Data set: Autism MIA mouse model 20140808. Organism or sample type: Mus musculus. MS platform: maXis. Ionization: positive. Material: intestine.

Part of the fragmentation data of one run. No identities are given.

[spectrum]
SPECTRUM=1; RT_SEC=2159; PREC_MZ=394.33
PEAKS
78.79 19%; 122.93 22%; 143.74 25%; 184.08 26%; 216.19 17%; 231.00 17%;
265.29 17%; 359.77 21%; 371.26 27%; 380.26 19%; 389.78 19%; 392.27 18%;
392.31 48%; 394.33 100%

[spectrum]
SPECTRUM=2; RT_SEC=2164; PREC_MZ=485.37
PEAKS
149.13 40%; 204.52 35%; 339.27 51%; 408.36 57%; 413.31 37%; 431.33 48%;
434.25 60%; 448.26 43%; 461.87 42%; 465.30 65%; 482.79 37%; 485.26 48%;
485.31 74%; 485.38 100%

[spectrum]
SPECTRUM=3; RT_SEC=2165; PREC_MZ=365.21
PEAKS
125.00 37%; 184.07 96%; 226.96 47%; 264.27 45%; 269.20 38%; 293.30 43%;
297.93 34%; 317.10 45%; 322.10 33%; 357.30 35%; 363.21 34%; 363.24 34%;
365.13 64%; 365.20 100%

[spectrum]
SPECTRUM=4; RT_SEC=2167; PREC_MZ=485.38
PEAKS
210.11 35%; 217.08 38%; 264.28 43%; 300.93 26%; 369.16 24%; 443.30 32%;
464.28 66%; 472.41 40%; 482.81 29%; 483.29 32%; 485.29 99%; 485.39 100%;
485.44 38%; 485.48 43%

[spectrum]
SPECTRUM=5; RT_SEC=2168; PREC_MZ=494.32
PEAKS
146.12 36%; 198.09 51%; 227.19 37%; 265.14 42%; 335.45 44%; 355.29 100%;
377.88 38%; 382.40 45%; 425.12 47%; 433.23 45%; 476.33 38%; 482.28 44%;
494.27 35%; 494.32 48%

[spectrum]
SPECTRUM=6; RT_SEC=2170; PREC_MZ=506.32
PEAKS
171.11 60%; 203.19 74%; 236.31 76%; 252.27 62%; 264.27 100%; 334.30 56%;
367.33 67%; 371.76 57%; 394.32 60%; 421.80 69%; 440.84 54%; 503.29 64%;
503.36 61%; 506.32 67%

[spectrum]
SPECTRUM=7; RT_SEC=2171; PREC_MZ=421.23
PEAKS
107.09 15%; 146.97 17%; 147.12 17%; 221.05 16%; 269.15 17%; 321.15 19%;
335.18 21%; 355.25 15%; 357.15 16%; 390.25 16%; 391.82 18%; 419.25 18%;
421.23 100%; 421.30 23%

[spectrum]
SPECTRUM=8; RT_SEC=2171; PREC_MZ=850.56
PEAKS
146.98 17%; 162.92 17%; 184.07 100%; 184.10 20%; 247.24 18%; 263.23 18%;
363.26 22%; 577.51 21%; 671.39 19%; 690.01 20%; 780.56 16%; 782.55 46%;
807.96 21%; 850.57 48%

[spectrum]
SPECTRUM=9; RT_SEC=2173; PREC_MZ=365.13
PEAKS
85.89 31%; 111.12 34%; 147.54 30%; 159.97 34%; 184.07 57%; 185.09 36%;
264.26 35%; 265.26 33%; 300.88 30%; 333.27 36%; 333.79 32%; 336.21 35%;
336.78 38%; 365.13 100%

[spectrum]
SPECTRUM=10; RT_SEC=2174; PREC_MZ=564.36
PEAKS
149.06 37%; 184.07 100%; 201.09 47%; 266.24 40%; 291.15 44%; 294.93 37%;
362.95 36%; 381.31 36%; 424.32 37%; 546.52 62%; 548.51 38%; 561.40 42%;
562.30 46%; 564.36 94%

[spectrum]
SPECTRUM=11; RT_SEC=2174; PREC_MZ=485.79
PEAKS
57.15 46%; 130.04 70%; 158.97 46%; 197.14 56%; 201.17 84%; 266.57 68%;
323.18 46%; 355.83 59%; 364.76 51%; 373.69 59%; 421.23 54%; 483.40 54%;
484.22 56%; 485.79 100%

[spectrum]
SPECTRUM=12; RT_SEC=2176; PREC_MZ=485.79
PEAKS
165.09 28%; 188.09 33%; 218.12 28%; 317.77 36%; 341.15 32%; 384.19 39%;
385.20 23%; 414.22 25%; 421.24 27%; 451.24 24%; 466.26 28%; 483.22 24%;
485.47 29%; 485.80 100%
